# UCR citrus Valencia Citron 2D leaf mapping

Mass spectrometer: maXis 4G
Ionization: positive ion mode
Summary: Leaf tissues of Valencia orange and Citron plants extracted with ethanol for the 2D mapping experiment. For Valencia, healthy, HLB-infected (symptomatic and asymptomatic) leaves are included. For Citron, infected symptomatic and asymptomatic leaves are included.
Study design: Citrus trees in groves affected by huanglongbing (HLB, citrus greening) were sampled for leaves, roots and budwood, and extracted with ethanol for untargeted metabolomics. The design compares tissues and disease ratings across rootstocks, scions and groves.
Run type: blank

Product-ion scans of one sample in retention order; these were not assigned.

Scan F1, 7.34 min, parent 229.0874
{142.0794, 1}
{145.0542, 1}
{147.0449, 3}
{152.0642, 2}
{153.0705, 1}
{156.0878, 1}
{159.0449, 2}
{170.0712, 1}
{171.0480, 2}
{175.0390, 15}
{176.0463, 2}
{186.0723, 1}
{187.0380, 5}
{187.0785, 2}
{192.9107, 1}
{201.0608, 3}
{208.0645, 3}
{211.0802, 2}
{213.0580, 7}
{214.0644, 7}
{215.0660, 1}
{229.0886, 100}

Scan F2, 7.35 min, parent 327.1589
{95.0218, 29}
{115.0202, 25}
{165.1318, 23}
{183.0819, 27}
{201.0901, 28}
{213.0555, 41}
{239.0765, 84}
{245.8904, 39}
{248.9412, 27}
{253.0855, 23}
{260.9594, 24}
{271.0990, 53}
{272.0651, 33}
{285.1084, 100}
{286.8983, 35}
{297.1102, 80}
{298.1110, 25}
{299.9116, 25}
{303.0508, 25}
{303.1193, 27}
{303.8886, 29}
{319.0801, 32}

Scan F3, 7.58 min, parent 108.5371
{87.0016, 11}
{88.0234, 20}
{98.4965, 13}
{98.5147, 100}
{106.5222, 11}

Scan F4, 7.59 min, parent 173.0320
{109.0920, 7}
{132.0095, 9}
{143.9659, 8}
{145.0717, 4}
{148.9742, 6}
{150.0160, 100}
{154.1291, 10}
{156.9608, 10}
{168.0258, 10}
{168.9724, 4}
{170.0429, 27}
{173.0300, 6}

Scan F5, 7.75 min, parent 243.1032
{131.0459, 11}
{132.0835, 10}
{156.0644, 8}
{159.0355, 14}
{162.0378, 8}
{173.0582, 8}
{177.0569, 9}
{185.0631, 14}
{187.0384, 25}
{189.0556, 67}
{201.0586, 24}
{201.1871, 8}
{203.9268, 14}
{212.0867, 18}
{213.0581, 9}
{220.0266, 9}
{221.9295, 11}
{229.0851, 13}
{230.9309, 9}
{232.0836, 11}
{234.1032, 14}
{243.1054, 100}

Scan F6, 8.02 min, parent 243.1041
{95.0627, 10}
{130.0531, 11}
{131.0500, 44}
{145.0635, 19}
{161.0631, 11}
{175.0387, 24}
{178.0641, 12}
{187.0388, 17}
{189.0238, 17}
{189.0574, 83}
{190.0633, 15}
{193.0297, 18}
{197.0548, 14}
{201.0598, 17}
{212.0896, 11}
{213.0580, 26}
{215.0771, 12}
{219.9576, 14}
{228.9474, 11}
{229.0116, 12}
{230.9246, 12}
{243.1046, 100}

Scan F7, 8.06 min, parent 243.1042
{172.0543, 7}
{173.0604, 6}
{174.0612, 6}
{175.9034, 6}
{176.0388, 8}
{183.0831, 12}
{187.0393, 6}
{187.1353, 7}
{189.0550, 38}
{190.0402, 8}
{197.0952, 6}
{199.0544, 7}
{199.0785, 7}
{201.0542, 24}
{201.1275, 13}
{202.0588, 7}
{203.0716, 7}
{210.0781, 8}
{212.0833, 13}
{229.0926, 7}
{232.7568, 7}
{243.1042, 100}

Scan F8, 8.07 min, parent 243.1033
{127.0071, 9}
{129.0713, 7}
{130.0779, 8}
{131.0535, 14}
{145.0695, 9}
{159.0479, 30}
{173.0616, 8}
{174.0715, 8}
{175.0362, 12}
{175.0690, 8}
{188.0470, 9}
{188.0716, 8}
{189.0575, 76}
{191.0288, 9}
{200.9922, 8}
{201.0543, 15}
{201.1038, 11}
{204.0558, 10}
{213.0572, 13}
{219.0864, 12}
{231.9674, 11}
{243.1039, 100}

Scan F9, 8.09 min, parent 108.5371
{82.9941, 29}
{85.8911, 12}
{87.0038, 91}
{95.0284, 29}
{96.0085, 100}
{98.0198, 27}

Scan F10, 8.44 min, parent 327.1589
{87.9579, 9}
{191.1782, 15}
{201.0593, 11}
{211.1215, 10}
{225.0939, 8}
{234.9055, 12}
{236.0793, 11}
{248.8766, 10}
{262.9273, 12}
{265.9355, 10}
{267.0986, 9}
{271.1012, 14}
{273.9548, 8}
{275.1207, 10}
{280.9195, 8}
{285.1027, 15}
{286.1107, 8}
{291.9305, 18}
{292.8963, 13}
{299.1286, 9}
{307.1809, 12}
{327.1638, 100}

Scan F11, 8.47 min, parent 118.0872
{76.9289, 4}
{118.0887, 100}

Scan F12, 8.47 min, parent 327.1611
{129.0685, 11}
{147.0802, 7}
{174.9555, 8}
{186.0986, 5}
{187.8813, 7}
{199.0381, 8}
{213.0550, 12}
{217.0537, 9}
{227.0709, 5}
{228.0285, 6}
{229.0875, 8}
{237.1112, 6}
{241.0645, 8}
{252.1173, 8}
{259.1007, 10}
{271.0957, 13}
{279.1408, 6}
{284.8950, 8}
{286.9854, 6}
{297.1155, 7}
{302.0909, 18}
{327.1646, 100}

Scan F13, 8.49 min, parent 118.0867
{94.9438, 5}
{118.0881, 100}

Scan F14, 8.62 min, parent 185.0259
{84.9628, 62}
{117.9848, 64}
{123.0670, 28}
{125.9863, 48}
{133.9803, 36}
{142.9861, 37}
{143.0612, 57}
{143.9953, 98}
{145.9278, 28}
{152.0276, 58}
{152.0997, 37}
{159.9841, 42}
{161.0385, 36}
{162.0082, 32}
{163.0057, 37}
{163.9659, 36}
{170.0436, 46}
{172.9762, 48}
{179.0520, 33}
{181.9485, 30}
{182.0533, 100}
{182.1797, 30}

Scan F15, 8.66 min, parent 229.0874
{131.0522, 3}
{141.0712, 2}
{142.0780, 1}
{145.1008, 1}
{155.0833, 2}
{159.0457, 3}
{163.9304, 1}
{175.0409, 13}
{176.0434, 2}
{185.0627, 1}
{186.9672, 2}
{187.0387, 10}
{187.0757, 4}
{189.0547, 3}
{192.9556, 1}
{194.0554, 1}
{203.2267, 2}
{208.0611, 5}
{211.0813, 2}
{213.0552, 2}
{214.0617, 5}
{229.0882, 100}

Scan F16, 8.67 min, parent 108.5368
{81.0464, 46}
{87.0072, 47}
{96.0106, 100}
{98.0131, 54}
{105.0183, 54}

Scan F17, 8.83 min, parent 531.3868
{84.0119, 9}
{147.1194, 7}
{185.9998, 8}
{252.9231, 10}
{332.3805, 7}
{362.8732, 15}
{367.2913, 7}
{380.8723, 8}
{404.7868, 8}
{413.4313, 7}
{415.8528, 9}
{423.0137, 8}
{449.0084, 10}
{453.9496, 7}
{459.3253, 11}
{461.8263, 8}
{462.8488, 8}
{482.8052, 8}
{484.8734, 7}
{504.2701, 8}
{519.0329, 8}
{531.3862, 100}

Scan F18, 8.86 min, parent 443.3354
{146.0155, 4}
{163.1551, 5}
{175.0382, 6}
{190.9686, 4}
{256.8921, 5}
{259.0932, 4}
{263.9708, 4}
{286.1008, 4}
{305.0620, 4}
{306.8913, 4}
{310.9682, 5}
{319.8722, 7}
{348.8694, 5}
{350.8611, 5}
{366.0087, 6}
{371.8359, 6}
{382.0843, 5}
{390.7126, 4}
{400.9335, 4}
{424.3054, 4}
{437.1894, 4}
{443.3362, 100}

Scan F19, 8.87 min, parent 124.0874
{83.0630, 5}
{102.9696, 6}
{124.0884, 100}

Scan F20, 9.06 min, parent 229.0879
{130.0777, 2}
{131.0412, 1}
{147.0121, 1}
{157.0673, 2}
{159.0419, 5}
{160.0522, 2}
{165.0555, 1}
{169.0618, 1}
{175.0413, 13}
{185.0567, 2}
{186.0656, 3}
{186.9637, 2}
{187.0353, 5}
{189.0539, 2}
{197.0571, 2}
{200.9502, 2}
{201.1203, 1}
{211.0740, 3}
{213.0590, 3}
{214.0635, 4}
{215.9454, 1}
{229.0885, 100}

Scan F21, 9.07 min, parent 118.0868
{116.9723, 4}
{117.0763, 2}
{117.9572, 12}
{118.0866, 100}
{118.1241, 4}

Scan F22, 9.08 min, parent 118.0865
{104.9533, 7}
{118.0870, 100}

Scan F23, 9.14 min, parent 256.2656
{81.0684, 4}
{86.0887, 6}
{133.0897, 4}
{139.1119, 4}
{173.0635, 8}
{182.9410, 4}
{189.0560, 5}
{201.0579, 6}
{203.2196, 5}
{208.9423, 4}
{213.0573, 4}
{216.0107, 4}
{217.0457, 8}
{219.0943, 5}
{226.0517, 4}
{229.0513, 23}
{229.0941, 4}
{232.9916, 6}
{239.0014, 4}
{244.8861, 4}
{252.9506, 14}
{256.2663, 100}

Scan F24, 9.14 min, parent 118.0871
{94.9423, 5}
{118.0871, 100}

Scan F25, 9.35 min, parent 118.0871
{76.9290, 7}
{108.9516, 12}
{118.0882, 100}

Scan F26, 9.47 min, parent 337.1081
{135.9679, 13}
{136.9773, 12}
{214.8688, 7}
{229.0894, 5}
{232.8603, 10}
{262.2192, 9}
{276.0142, 14}
{290.8874, 8}
{292.9057, 10}
{293.0216, 12}
{293.8602, 9}
{294.1552, 11}
{300.8451, 13}
{308.8617, 13}
{308.9070, 25}
{312.8564, 23}
{316.8476, 11}
{317.1985, 10}
{318.9034, 9}
{329.8919, 8}
{337.1039, 100}

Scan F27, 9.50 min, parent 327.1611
{155.0862, 21}
{179.0857, 11}
{204.0463, 8}
{211.0726, 10}
{217.0524, 17}
{226.0987, 8}
{229.0914, 9}
{230.9271, 13}
{239.0670, 9}
{240.0795, 8}
{241.0456, 11}
{241.0681, 9}
{256.8972, 9}
{259.0973, 12}
{271.0966, 22}
{285.1111, 14}
{287.1202, 10}
{296.8638, 11}
{297.1100, 18}
{303.9039, 12}
{304.9738, 9}
{327.1627, 100}

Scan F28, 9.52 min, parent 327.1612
{101.0677, 11}
{105.9237, 17}
{153.1742, 10}
{158.0103, 9}
{179.0194, 9}
{181.0634, 10}
{212.0953, 9}
{239.0710, 25}
{254.0960, 12}
{259.0965, 20}
{267.0981, 8}
{271.0928, 36}
{272.0961, 12}
{281.1765, 10}
{285.0894, 8}
{285.1209, 23}
{286.1211, 8}
{294.2987, 15}
{297.1091, 22}
{304.7863, 10}
{307.0618, 11}
{327.1628, 100}

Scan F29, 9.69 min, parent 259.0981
{161.0609, 5}
{181.0645, 2}
{188.0791, 3}
{189.0552, 4}
{193.0491, 3}
{194.9059, 2}
{199.0745, 3}
{201.0571, 6}
{202.0284, 3}
{202.0872, 4}
{205.0479, 10}
{216.0375, 3}
{216.9310, 2}
{217.0492, 11}
{222.9407, 3}
{227.0759, 3}
{229.0521, 10}
{234.9393, 2}
{243.0660, 3}
{244.0761, 4}
{252.9554, 7}
{259.0991, 100}

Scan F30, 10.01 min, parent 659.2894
{188.1727, 4}
{312.8614, 3}
{399.8524, 4}
{414.7922, 3}
{418.8304, 4}
{428.8430, 4}
{478.3567, 3}
{491.6980, 5}
{504.2341, 3}
{526.1840, 3}
{536.7924, 3}
{538.3430, 3}
{583.2443, 4}
{588.5147, 5}
{618.0430, 4}
{624.9264, 4}
{638.3101, 5}
{639.3140, 15}
{645.9521, 3}
{648.0550, 3}
{656.3611, 3}
{659.2864, 100}

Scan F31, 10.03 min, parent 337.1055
{137.9449, 4}
{180.9712, 8}
{206.0864, 12}
{215.0607, 9}
{230.0867, 8}
{231.2364, 11}
{243.1730, 12}
{268.9163, 6}
{269.9289, 8}
{302.8796, 9}
{304.0331, 10}
{310.8684, 7}
{313.2112, 12}
{316.8564, 6}
{321.3360, 10}
{331.2157, 18}
{335.1856, 8}
{335.2231, 8}
{337.1095, 100}

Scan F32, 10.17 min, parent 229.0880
{80.9486, 2}
{142.0777, 3}
{147.0442, 4}
{154.0769, 2}
{159.0468, 4}
{163.9650, 4}
{173.0994, 2}
{175.0393, 13}
{181.9806, 2}
{185.0542, 2}
{187.0795, 4}
{197.0591, 2}
{201.0598, 3}
{205.1193, 2}
{208.0736, 2}
{211.0776, 2}
{212.0767, 1}
{213.0565, 11}
{214.0637, 3}
{219.1763, 1}
{222.9397, 3}
{229.0883, 100}

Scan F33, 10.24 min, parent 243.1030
{117.0734, 11}
{131.0481, 9}
{145.0651, 14}
{149.0603, 9}
{154.1886, 20}
{159.0447, 9}
{160.0754, 11}
{161.0991, 9}
{175.0420, 18}
{178.9621, 9}
{180.0235, 10}
{187.0390, 8}
{189.0568, 41}
{190.0504, 9}
{197.1034, 10}
{201.0609, 18}
{203.0679, 12}
{204.1165, 12}
{205.9623, 12}
{211.9642, 11}
{238.9182, 11}
{243.1050, 100}

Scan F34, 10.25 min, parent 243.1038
{103.0539, 13}
{132.0512, 10}
{154.0020, 9}
{155.0951, 21}
{157.0622, 13}
{157.9520, 9}
{167.0229, 8}
{172.0767, 8}
{173.0598, 10}
{175.0412, 8}
{177.0579, 13}
{178.1005, 12}
{187.0393, 14}
{188.0415, 14}
{189.0567, 100}
{200.9556, 12}
{202.0657, 8}
{215.0751, 28}
{221.0448, 15}
{229.0849, 10}
{238.9209, 19}
{243.1070, 93}

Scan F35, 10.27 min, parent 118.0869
{116.9507, 5}
{116.9722, 13}
{117.9611, 7}
{118.0868, 100}

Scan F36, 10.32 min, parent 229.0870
{84.9610, 2}
{115.0539, 3}
{119.0417, 1}
{131.0261, 2}
{143.0877, 1}
{147.0452, 2}
{153.0721, 2}
{158.0737, 2}
{159.0416, 5}
{169.0659, 3}
{171.0882, 2}
{175.0400, 17}
{176.0433, 3}
{185.0617, 3}
{186.0610, 2}
{187.0353, 5}
{189.0508, 2}
{208.1146, 2}
{211.0785, 3}
{213.0540, 8}
{214.0595, 7}
{229.0889, 100}

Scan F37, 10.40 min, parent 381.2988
{138.1373, 6}
{201.0094, 6}
{202.9536, 7}
{213.0555, 5}
{242.8548, 6}
{242.9321, 4}
{253.1886, 7}
{259.0919, 4}
{313.1232, 6}
{317.0263, 7}
{319.7990, 6}
{334.8369, 4}
{338.3275, 7}
{341.2418, 8}
{341.3631, 4}
{353.2252, 6}
{357.8795, 6}
{359.2382, 15}
{364.2881, 16}
{373.7918, 8}
{379.3018, 9}
{381.3036, 100}

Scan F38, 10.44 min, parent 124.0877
{84.9604, 3}
{90.9446, 2}
{97.0791, 3}
{124.0885, 100}

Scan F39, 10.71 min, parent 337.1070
{162.9055, 13}
{182.0347, 8}
{201.1227, 11}
{212.0641, 4}
{214.9212, 13}
{225.8890, 8}
{252.9238, 13}
{257.8956, 10}
{279.3038, 7}
{288.8609, 4}
{290.8746, 7}
{293.9158, 4}
{321.2815, 6}
{335.2112, 11}
{337.1048, 100}

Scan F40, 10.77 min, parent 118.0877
{108.9628, 4}
{112.9587, 8}
{118.0866, 100}

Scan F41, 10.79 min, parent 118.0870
{112.9597, 7}
{118.0862, 100}

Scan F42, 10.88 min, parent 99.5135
{88.0061, 28}
{88.0482, 31}
{97.0103, 100}

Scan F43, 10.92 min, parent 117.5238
{75.0567, 100}
{110.9594, 48}

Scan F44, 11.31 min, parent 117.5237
{76.9340, 100}
{84.9461, 44}
{93.9992, 96}

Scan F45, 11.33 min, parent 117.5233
{76.9342, 100}

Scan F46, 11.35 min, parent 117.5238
{97.0072, 77}
{115.9667, 100}

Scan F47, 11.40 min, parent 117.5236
{76.9329, 100}
{94.9444, 48}
{99.9489, 32}
{108.0715, 38}

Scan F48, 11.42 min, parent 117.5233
{116.9712, 81}
{117.0625, 92}
{117.9603, 100}

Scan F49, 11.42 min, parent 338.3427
{83.0793, 12}
{114.0910, 16}
{118.9685, 8}
{153.1598, 9}
{174.1111, 11}
{190.8862, 9}
{254.2649, 5}
{268.9605, 10}
{271.8491, 7}
{274.8489, 12}
{278.1801, 15}
{298.8767, 9}
{300.8069, 5}
{308.8936, 21}
{309.8654, 8}
{310.9188, 8}
{313.8709, 7}
{315.0202, 8}
{315.8633, 9}
{321.3148, 5}
{336.2213, 11}
{338.3460, 100}

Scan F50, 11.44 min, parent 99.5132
{88.0052, 37}
{92.9478, 13}
{97.0105, 100}
{98.0077, 38}

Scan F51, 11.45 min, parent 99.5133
{82.0636, 21}
{87.9998, 100}

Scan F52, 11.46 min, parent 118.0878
{75.9356, 4}
{94.9429, 10}
{109.0225, 7}
{114.9805, 3}
{118.0859, 100}

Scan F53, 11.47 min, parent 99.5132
{89.0027, 26}
{97.0095, 100}
{98.0095, 22}

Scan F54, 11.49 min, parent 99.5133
{88.0052, 48}
{96.9944, 19}
{97.0121, 100}

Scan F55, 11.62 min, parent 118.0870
{76.9347, 7}
{118.0867, 100}

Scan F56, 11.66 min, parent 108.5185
{86.5058, 52}
{89.0082, 52}
{95.5110, 100}
{98.0126, 59}
{99.5146, 87}
{106.0136, 100}
{108.5184, 100}

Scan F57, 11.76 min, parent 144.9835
{85.0393, 7}
{116.9595, 4}
{117.9595, 4}
{117.9824, 7}
{121.9690, 50}
{123.9652, 14}
{126.9701, 5}
{135.9686, 4}
{138.9774, 7}
{144.9843, 100}

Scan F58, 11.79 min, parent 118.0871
{76.9338, 3}
{118.0881, 100}

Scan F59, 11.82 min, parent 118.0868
{76.9330, 6}
{115.9632, 7}
{118.0876, 100}

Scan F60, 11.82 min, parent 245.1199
{160.0454, 9}
{170.0696, 6}
{187.0414, 11}
{188.0719, 10}
{189.0510, 15}
{192.8809, 12}
{202.9910, 15}
{214.8770, 7}
{215.0698, 9}
{218.1469, 9}
{220.8599, 11}
{221.8664, 7}
{229.0931, 9}
{234.8985, 10}
{238.9150, 8}
{239.8809, 10}
{242.1039, 7}
{243.1216, 15}
{245.1201, 100}

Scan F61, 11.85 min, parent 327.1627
{77.0538, 14}
{115.9669, 18}
{133.0675, 10}
{134.9778, 9}
{175.0436, 11}
{197.1482, 12}
{210.8855, 22}
{220.8712, 19}
{233.8958, 22}
{239.0709, 23}
{241.0543, 10}
{251.9140, 23}
{252.1235, 10}
{253.9162, 12}
{261.8976, 64}
{262.8956, 9}
{263.8938, 14}
{264.8897, 16}
{279.9105, 37}
{284.9110, 30}
{285.1086, 13}
{327.1609, 100}

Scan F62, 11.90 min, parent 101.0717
{79.9809, 9}
{98.0091, 7}
{98.1374, 8}
{101.0715, 100}

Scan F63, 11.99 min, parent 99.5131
{79.4964, 17}
{88.0064, 35}
{89.5104, 11}
{97.0099, 100}
{99.5125, 33}
